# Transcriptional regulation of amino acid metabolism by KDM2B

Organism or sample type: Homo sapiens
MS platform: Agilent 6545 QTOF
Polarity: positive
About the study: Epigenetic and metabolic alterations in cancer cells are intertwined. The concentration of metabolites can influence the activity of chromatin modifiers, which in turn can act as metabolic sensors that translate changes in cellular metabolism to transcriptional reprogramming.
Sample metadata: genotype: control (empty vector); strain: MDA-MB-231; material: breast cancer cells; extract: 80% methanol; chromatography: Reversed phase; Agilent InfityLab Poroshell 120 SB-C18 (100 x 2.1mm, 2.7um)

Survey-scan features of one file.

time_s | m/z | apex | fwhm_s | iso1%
1046 | 422.289 | 5.2e5 | 4 | 28
1046 | 263.236 | 3.4e5 | 5 | -
1046 | 405.262 | 2.6e5 | 4 | -
1046 | 321.239 | 2.1e5 | 5 | -
1046 | 319.283 | 2.0e5 | 3 | -
1046 | 287.257 | 1.8e5 | 4 | -
1046 | 315.307 | 1.7e5 | 20 | -
1046 | 293.174 | 1.6e5 | 29 | -
1047 | 269.247 | 6.6e5 | 5 | 21
1047 | 344.315 | 5.3e5 | 5 | -
1047 | 371.370 | 2.9e5 | 20 | -
1047 | 417.335 | 2.6e5 | 6 | -
1048 | 380.336 | 5.4e5 | 5 | 28
1048 | 473.456 | 1.5e5 | 74 | -
1048 | 348.273 | 3.0e5 | 6 | -
1048 | 302.268 | 2.9e5 | 4 | -
1048 | 265.252 | 2.2e5 | 9 | -
1048 | 301.273 | 1.6e5 | 4 | -
1049 | 424.362 | 5.9e5 | 3 | -
1049 | 286.273 | 3.1e5 | 5 | -
1049 | 334.294 | 1.8e5 | 6 | -
1050 | 336.325 | 1.4e6 | 7 | 23
1050 | 468.388 | 5.8e5 | 3 | -
1050 | 472.453 | 4.7e5 | 80 | -
1050 | 335.253 | 1.5e5 | 3 | -
1051 | 414.299 | 9.1e5 | 4 | 30
1051 | 389.268 | 6.1e5 | 3 | 25
1051 | 512.415 | 3.8e5 | 4 | 28
1051 | 452.336 | 1.8e5 | 3 | -
1051 | 323.256 | 1.8e5 | 6 | -
1051 | 387.365 | 5.7e5 | 59 | -
1051 | 340.320 | 5.3e5 | 3 | -
1051 | 131.961 | 2.1e5 | 137 | -
1052 | 534.434 | 5.9e5 | 16 | 37
1052 | 554.174 | 2.7e5 | 5 | 43
1053 | 496.339 | 9.7e5 | 6 | 23
1053 | 371.315 | 9.3e5 | 6 | 27
1053 | 388.341 | 6.1e5 | 7 | -
1053 | 280.263 | 5.7e5 | 4 | -
1053 | 764.573 | 4.0e5 | 27 | -
1053 | 414.411 | 3.5e5 | 31 | 27
1053 | 360.361 | 2.3e5 | 50 | -
1053 | 357.310 | 2.0e5 | 4 | -
1053 | 342.336 | 1.8e5 | 7 | -
1053 | 111.080 | 1.7e5 | 149 | -
1054 | 386.361 | 1.0e6 | 8 | -
1054 | 416.372 | 2.6e5 | 9 | -
1054 | 520.435 | 2.4e5 | 45 | -
1054 | 397.378 | 1.5e5 | 6 | -
1054 | 284.294 | 1.5e5 | 3 | -
1054 | 422.324 | 1.5e5 | 18 | -
1055 | 352.320 | 1.6e6 | 6 | 25
1055 | 736.540 | 7.6e5 | 27 | 51
1055 | 135.080 | 3.4e5 | 245 | -
1055 | 765.576 | 2.2e5 | 24 | -
1055 | 685.434 | 1.9e5 | 22 | -
1055 | 665.457 | 8.6e5 | 27 | 18
1055 | 906.571 | 1.9e5 | 6 | 39
1056 | 315.252 | 2.8e5 | 3 | -
1058 | 368.424 | 6.7e5 | 5 | 28
1058 | 314.268 | 4.9e5 | 6 | -
1058 | 334.294 | 3.4e5 | 5 | -
1058 | 317.267 | 2.6e5 | 3 | -
1058 | 284.266 | 2.7e5 | 6 | -
1058 | 301.273 | 1.8e5 | 4 | -
1059 | 316.283 | 9.8e5 | 6 | -
1059 | 313.273 | 9.6e5 | 5 | -
1059 | 344.314 | 3.3e5 | 10 | -
1059 | 275.163 | 2.5e5 | 17 | -
1059 | 253.252 | 2.0e5 | 7 | -
1059 | 298.273 | 1.7e5 | 5 | -
1060 | 442.442 | 1.2e6 | 55 | -
1060 | 255.231 | 7.7e5 | 6 | -
1060 | 272.257 | 5.9e5 | 4 | 20
1060 | 750.556 | 2.7e5 | 23 | 49
1060 | 321.239 | 2.1e5 | 3 | -
1060 | 377.227 | 2.0e5 | 3 | -
1060 | 348.274 | 2.0e5 | 6 | -
1060 | 287.235 | 1.7e5 | 8 | -
1060 | 327.299 | 4.9e5 | 3 | -
1061 | 394.352 | 7.4e5 | 10 | -
1061 | 251.046 | 5.5e5 | 10 | 16
1062 | 438.377 | 1.1e6 | 10 | -
1062 | 430.387 | 2.1e5 | 10 | -
1062 | 127.072 | 1.8e5 | 70 | -
1062 | 408.228 | 1.7e5 | 11 | -
1062 | 465.376 | 1.2e6 | 46 | 21
1062 | 567.497 | 5.9e5 | 31 | -
1062 | 441.297 | 5.3e5 | 45 | -
1062 | 417.298 | 1.9e5 | 21 | -
1062 | 306.299 | 1.5e5 | 12 | -
1063 | 522.436 | 3.1e5 | 31 | 39
1063 | 384.345 | 2.4e5 | 5 | -
1063 | 587.400 | 1.6e5 | 41 | -
1064 | 300.289 | 6.2e5 | 6 | 22
1064 | 597.455 | 5.2e5 | 10 | 40
1064 | 270.278 | 1.6e5 | 4 | -
1065 | 242.211 | 4.9e5 | 58 | -
1065 | 641.483 | 3.2e5 | 9 | 41
1065 | 269.258 | 2.4e5 | 4 | -
1065 | 350.326 | 4.6e5 | 11 | 24
1065 | 243.194 | 1.8e5 | 52 | -
1065 | 189.130 | 1.5e5 | 51 | -
1066 | 377.325 | 2.1e5 | 7 | -
1067 | 391.202 | 9.8e5 | 8 | 24
1067 | 702.534 | 9.3e5 | 10 | 40
1067 | 89.116 | 4.3e5 | 221 | -
1067 | 332.250 | 4.0e5 | 5 | -
1067 | 436.261 | 2.7e5 | 8 | -
1067 | 381.382 | 2.7e5 | 6 | 33
1067 | 790.588 | 2.2e5 | 8 | -
1067 | 347.297 | 1.6e5 | 16 | -
1067 | 395.355 | 1.5e5 | 10 | -
1067 | 462.341 | 1.5e5 | 6 | -
1067 | 746.560 | 4.0e5 | 9 | 49
1067 | 439.380 | 3.6e5 | 10 | -
1067 | 286.273 | 2.5e5 | 6 | -
1067 | 548.487 | 2.3e5 | 36 | -
1067 | 458.438 | 2.1e5 | 68 | -
1067 | 312.288 | 2.0e5 | 3 | -
1068 | 582.592 | 1.0e6 | 21 | 36
1068 | 200.164 | 8.9e5 | 4 | 11
1068 | 309.289 | 7.3e5 | 10 | -
1068 | 199.010 | 6.5e5 | 197 | -
1068 | 469.462 | 1.7e5 | 30 | -
1069 | 130.159 | 4.7e5 | 321 | -
1069 | 251.236 | 3.6e5 | 5 | -
1069 | 346.294 | 3.5e5 | 10 | -
1069 | 600.412 | 3.4e5 | 57 | -
1069 | 208.011 | 2.9e5 | 214 | -
1069 | 471.477 | 2.8e5 | 35 | -
1069 | 390.311 | 2.5e5 | 6 | -
1069 | 311.293 | 1.9e5 | 23 | -
1069 | 553.429 | 5.6e5 | 10 | 31
1069 | 493.325 | 3.2e5 | 10 | -
1069 | 201.006 | 2.7e5 | 163 | -
1069 | 114.055 | 1.6e5 | 8 | -
1069 | 123.982 | 1.5e5 | 93 | -
1070 | 375.309 | 3.4e5 | 4 | -
1070 | 297.278 | 2.6e5 | 17 | -
1071 | 522.349 | 1.1e6 | 8 | 38
1071 | 492.322 | 1.0e6 | 9 | -
1071 | 587.548 | 6.1e5 | 39 | -
1071 | 550.379 | 5.0e5 | 7 | 38
1071 | 509.319 | 4.7e5 | 5 | 29
1071 | 520.353 | 4.5e5 | 11 | 28
1071 | 443.446 | 4.2e5 | 53 | -
1071 | 548.386 | 3.3e5 | 10 | 37
1071 | 568.499 | 3.0e5 | 44 | -
1071 | 94.065 | 3.0e5 | 251 | -
1071 | 271.226 | 2.1e5 | 47 | -
1071 | 578.412 | 2.1e5 | 6 | -
1071 | 786.599 | 1.8e5 | 54 | -
1071 | 564.397 | 1.6e5 | 7 | -
1071 | 497.277 | 1.6e5 | 12 | -
1072 | 301.320 | 3.7e5 | 5 | -
1072 | 269.247 | 2.9e5 | 7 | -
1074 | 330.299 | 3.3e5 | 12 | -
1074 | 226.951 | 2.6e5 | 3 | -
1074 | 455.312 | 1.9e5 | 38 | -
1074 | 316.283 | 1.2e6 | 4 | 14
1074 | 116.143 | 9.1e5 | 83 | -
1074 | 509.504 | 8.2e5 | 15 | 38
1074 | 281.247 | 6.6e5 | 5 | -
1074 | 349.257 | 6.4e5 | 34 | -
1074 | 354.336 | 6.0e5 | 5 | 33
1074 | 315.306 | 3.0e5 | 47 | -
1074 | 321.239 | 2.4e5 | 4 | -
1074 | 323.305 | 1.8e5 | 28 | -
1075 | 399.346 | 1.7e5 | 18 | -
1076 | 344.224 | 6.0e5 | 15 | 22
1076 | 229.198 | 2.8e5 | 82 | -
1076 | 579.425 | 1.6e5 | 4 | -
1077 | 353.340 | 4.2e5 | 5 | -
1077 | 361.312 | 3.1e5 | 78 | -
1077 | 220.182 | 1.5e5 | 66 | -
1078 | 527.466 | 1.2e6 | 50 | -
1078 | 405.299 | 5.6e5 | 29 | -
1078 | 572.532 | 5.3e5 | 54 | 32
1078 | 371.369 | 5.3e5 | 47 | -
1078 | 370.367 | 4.4e5 | 4 | -
1078 | 468.458 | 4.2e5 | 34 | -
1078 | 508.420 | 3.3e5 | 79 | -
1078 | 437.434 | 2.6e5 | 54 | -
1078 | 413.408 | 2.1e5 | 57 | -
1078 | 904.821 | 2.0e5 | 45 | -
1078 | 216.159 | 6.7e5 | 5 | -
1078 | 708.594 | 6.3e5 | 29 | -
1078 | 403.351 | 4.3e5 | 5 | 36
1078 | 454.442 | 4.3e5 | 66 | -
1078 | 385.348 | 3.7e5 | 70 | -
1078 | 215.163 | 2.5e5 | 6 | -
1079 | 447.346 | 1.6e6 | 70 | -
1079 | 478.389 | 1.1e6 | 44 | -
1079 | 231.213 | 2.2e5 | 50 | -
1081 | 730.451 | 3.7e5 | 4 | 47
1081 | 269.258 | 1.8e5 | 9 | -
1081 | 441.411 | 1.0e6 | 57 | -
1081 | 386.304 | 8.1e5 | 4 | -
1081 | 421.321 | 6.3e5 | 17 | 15
1081 | 709.598 | 3.6e5 | 31 | -
1081 | 400.377 | 3.0e5 | 8 | -
1081 | 520.435 | 2.0e5 | 9 | 34
1081 | 397.367 | 1.8e5 | 10 | -
1081 | 482.368 | 1.6e5 | 26 | -
1081 | 183.101 | 1.6e5 | 52 | -
1081 | 108.081 | 1.6e5 | 181 | -
1081 | 139.042 | 1.5e5 | 44 | -
1082 | 560.495 | 1.5e6 | 53 | 23
1082 | 672.564 | 9.3e5 | 42 | -
1082 | 470.475 | 6.9e5 | 37 | -
1082 | 267.267 | 5.8e5 | 128 | -
1082 | 429.439 | 5.5e5 | 52 | -
1082 | 383.350 | 4.8e5 | 6 | -
1082 | 448.348 | 4.7e5 | 16 | -
1082 | 401.380 | 4.7e5 | 52 | 36
1082 | 707.604 | 4.6e5 | 43 | -
1082 | 477.415 | 4.4e5 | 41 | -
1082 | 810.790 | 4.0e5 | 41 | -
1082 | 506.420 | 4.0e5 | 47 | 40
1082 | 928.833 | 3.9e5 | 40 | -
1082 | 862.752 | 3.6e5 | 44 | -
1082 | 504.443 | 3.0e5 | 34 | -
1082 | 734.632 | 2.3e5 | 42 | -
1082 | 467.463 | 2.2e5 | 48 | -
1082 | 410.388 | 2.2e5 | 81 | -
1082 | 980.796 | 2.2e5 | 40 | -
1082 | 638.654 | 2.2e5 | 37 | -
1082 | 351.288 | 2.2e5 | 3 | -
1082 | 930.839 | 1.9e5 | 20 | -
1083 | 123.047 | 5.8e5 | 53 | -
1083 | 376.342 | 4.9e5 | 6 | 24
1083 | 324.325 | 4.5e5 | 6 | -
1083 | 258.278 | 3.4e5 | 109 | -
1083 | 414.429 | 2.5e5 | 3 | -
1083 | 536.164 | 5.3e5 | 8 | 49
1083 | 239.236 | 5.1e5 | 4 | -
1083 | 374.305 | 4.7e5 | 4 | -
1083 | 431.208 | 3.5e5 | 4 | -
1083 | 415.235 | 1.7e5 | 3 | -
1085 | 326.341 | 1.5e5 | 8 | -
1085 | 436.431 | 6.2e5 | 56 | -
1085 | 509.373 | 5.9e5 | 6 | 35
1085 | 705.585 | 3.3e5 | 29 | -
1085 | 205.161 | 3.2e5 | 61 | -
1085 | 270.278 | 2.8e5 | 5 | -
1085 | 599.524 | 2.3e5 | 40 | -
1085 | 450.356 | 2.3e5 | 59 | 29
1086 | 444.421 | 1.4e6 | 79 | 31
1086 | 476.412 | 1.3e6 | 51 | -
1086 | 567.571 | 9.0e5 | 26 | -
1086 | 545.477 | 7.2e5 | 54 | 42
1086 | 610.622 | 7.1e5 | 33 | 45
1086 | 902.817 | 6.7e5 | 46 | 66
1086 | 408.367 | 6.3e5 | 13 | -
1086 | 86.097 | 4.8e5 | 356 | -
1086 | 256.226 | 4.5e5 | 3 | -
1086 | 929.838 | 3.7e5 | 29 | -
1086 | 586.398 | 3.7e5 | 66 | -
1086 | 522.436 | 3.2e5 | 31 | -
1086 | 425.380 | 3.2e5 | 63 | -
1086 | 365.269 | 2.6e5 | 50 | -
1086 | 914.818 | 2.2e5 | 36 | 78
1086 | 788.614 | 1.9e5 | 44 | 53
1086 | 372.309 | 1.8e5 | 3 | -
1086 | 631.496 | 1.8e5 | 50 | -
1086 | 556.529 | 1.7e5 | 12 | -
1086 | 601.415 | 1.5e5 | 52 | -
1086 | 483.416 | 1.5e5 | 10 | -
1087 | 571.529 | 1.2e6 | 31 | -
1087 | 364.276 | 1.0e6 | 53 | -
1087 | 452.393 | 1.0e6 | 13 | 31
1087 | 528.468 | 5.2e5 | 43 | -
1087 | 479.392 | 4.9e5 | 27 | 20
1087 | 673.565 | 3.3e5 | 42 | 39
1087 | 550.627 | 3.0e5 | 8 | -
1087 | 628.194 | 2.9e5 | 4 | 55
1087 | 811.793 | 2.8e5 | 38 | -
1087 | 863.752 | 2.2e5 | 45 | -
1087 | 639.538 | 2.0e5 | 45 | -
1087 | 687.558 | 1.9e5 | 42 | -
1087 | 437.223 | 1.8e5 | 8 | -
1087 | 710.596 | 1.6e5 | 34 | -
1087 | 211.180 | 1.5e5 | 69 | -
1087 | 350.261 | 1.5e5 | 15 | -
1087 | 269.246 | 2.5e5 | 6 | -
1087 | 286.273 | 1.9e5 | 5 | -
1088 | 461.361 | 2.0e5 | 36 | -
1089 | 523.420 | 2.9e5 | 6 | -
1090 | 628.497 | 8.1e5 | 6 | 32
1090 | 173.028 | 1.7e5 | 13 | -
1090 | 354.336 | 5.4e5 | 5 | 29
1090 | 638.535 | 4.3e5 | 54 | -
1091 | 594.601 | 5.8e5 | 40 | -
1091 | 383.398 | 3.7e5 | 27 | -
1091 | 666.533 | 2.3e5 | 54 | 55
1091 | 716.552 | 1.9e5 | 12 | -
1091 | 439.202 | 1.7e5 | 3 | -
1091 | 689.573 | 1.6e5 | 39 | -
1091 | 760.578 | 1.6e5 | 11 | -
1091 | 744.706 | 1.5e5 | 38 | -
1092 | 706.601 | 7.1e5 | 54 | -
1092 | 409.384 | 7.0e5 | 81 | -
1094 | 318.299 | 2.7e5 | 6 | -
1094 | 483.347 | 2.0e5 | 5 | 42
1094 | 615.455 | 1.8e5 | 8 | 92
1094 | 551.551 | 1.6e5 | 18 | 34
1094 | 593.595 | 1.3e6 | 47 | -
1094 | 256.263 | 3.1e5 | 13 | 25
1094 | 593.441 | 2.3e5 | 8 | 49
1094 | 981.798 | 1.7e5 | 43 | -
1094 | 549.414 | 1.7e5 | 7 | 81
1094 | 630.565 | 1.5e5 | 47 | -
1095 | 588.556 | 1.1e6 | 68 | 41
1095 | 388.341 | 2.2e5 | 6 | -
1097 | 332.250 | 4.5e5 | 16 | -
1097 | 407.278 | 1.6e5 | 5 | -
1097 | 632.561 | 1.7e5 | 8 | 47
1097 | 412.249 | 1.5e5 | 9 | -
1097 | 144.138 | 1.5e5 | 35 | -
1098 | 403.250 | 8.0e5 | 7 | 27
1098 | 355.251 | 3.2e5 | 8 | -
1098 | 369.230 | 1.7e5 | 7 | -
1099 | 459.300 | 3.0e5 | 6 | 32
1099 | 401.257 | 2.9e5 | 9 | -
1099 | 489.312 | 1.6e5 | 8 | -
1099 | 284.294 | 1.5e5 | 24 | -
1100 | 369.350 | 2.1e5 | 14 | 38
1101 | 297.277 | 5.3e5 | 5 | 20
1101 | 117.102 | 2.0e5 | 8 | -
1101 | 658.524 | 2.4e5 | 13 | 49
1101 | 134.035 | 2.4e5 | 53 | -
1101 | 172.987 | 1.7e5 | 11 | -
1101 | 83.061 | 1.6e5 | 52 | -
1102 | 270.278 | 4.3e5 | 6 | -
1103 | 283.262 | 1.1e6 | 6 | 20
1103 | 300.289 | 3.1e5 | 7 | 20
1103 | 328.320 | 2.1e5 | 7 | -
1106 | 117.091 | 2.1e5 | 16 | -
1107 | 408.367 | 1.8e5 | 6 | -
1108 | 308.294 | 3.6e5 | 7 | 17
1110 | 125.986 | 6.2e5 | 36 | -
1110 | 190.038 | 2.3e5 | 35 | -
1110 | 209.033 | 1.5e5 | 33 | -
1111 | 144.980 | 2.3e5 | 31 | -
1111 | 84.960 | 8.8e5 | 41 | -
1111 | 153.005 | 5.6e5 | 40 | -
1112 | 278.969 | 1.7e5 | 23 | -
1112 | 246.943 | 1.7e5 | 23 | -
1113 | 158.012 | 1.6e6 | 36 | -
1113 | 177.006 | 8.1e5 | 33 | -
1113 | 103.007 | 5.9e5 | 36 | -
1113 | 374.325 | 3.9e5 | 7 | -
1113 | 138.983 | 2.5e5 | 23 | -
1113 | 213.184 | 2.2e5 | 10 | -
1113 | 162.006 | 1.7e5 | 161 | -
1116 | 120.979 | 1.0e6 | 198 | -
1118 | 294.941 | 2.2e5 | 40 | -
1124 | 172.978 | 8.2e5 | 28 | -
1124 | 128.107 | 3.9e5 | 30 | -
1124 | 195.017 | 1.7e5 | 81 | -
1125 | 130.987 | 3.7e5 | 219 | -
1125 | 117.102 | 3.1e5 | 26 | -
1126 | 174.975 | 4.6e5 | 28 | -
1127 | 213.159 | 1.8e5 | 64 | -
1127 | 131.961 | 3.5e5 | 69 | -
1127 | 262.915 | 2.4e5 | 57 | -
1127 | 188.129 | 1.7e5 | 21 | -
1127 | 117.982 | 1.5e5 | 30 | -
1128 | 136.061 | 3.8e5 | 194 | -
1128 | 114.091 | 2.8e5 | 54 | -
1129 | 91.056 | 5.6e5 | 59 | -
1130 | 171.978 | 3.1e5 | 25 | -
1131 | 126.981 | 5.1e5 | 28 | -
1131 | 327.007 | 4.3e5 | 58 | -
1131 | 141.050 | 2.7e5 | 28 | -
1131 | 113.000 | 1.8e5 | 49 | -
1132 | 131.154 | 6.6e5 | 24 | -
1135 | 218.164 | 1.7e5 | 36 | -
1136 | 128.979 | 2.5e5 | 33 | -
1137 | 143.154 | 3.5e5 | 27 | -
1138 | 398.877 | 1.9e5 | 30 | -
1139 | 192.008 | 9.3e5 | 42 | -
1139 | 117.138 | 3.0e5 | 15 | -
1140 | 98.984 | 1.5e6 | 74 | -
1140 | 139.054 | 3.9e5 | 35 | -
1142 | 205.987 | 8.5e5 | 59 | -
1144 | 114.055 | 2.8e5 | 40 | -
1145 | 399.129 | 2.2e5 | 27 | -
1145 | 162.988 | 1.0e6 | 62 | -
1145 | 156.952 | 2.4e5 | 68 | -
1146 | 191.153 | 1.1e6 | 33 | 15
1146 | 154.955 | 7.4e5 | 71 | -
1146 | 194.117 | 3.8e5 | 77 | -
1146 | 592.940 | 1.9e5 | 44 | -
1147 | 160.989 | 5.6e5 | 50 | -
1147 | 239.992 | 1.7e5 | 54 | -
1147 | 278.887 | 1.6e5 | 39 | -
1147 | 171.989 | 2.0e5 | 10 | -
1148 | 177.138 | 6.6e5 | 32 | -
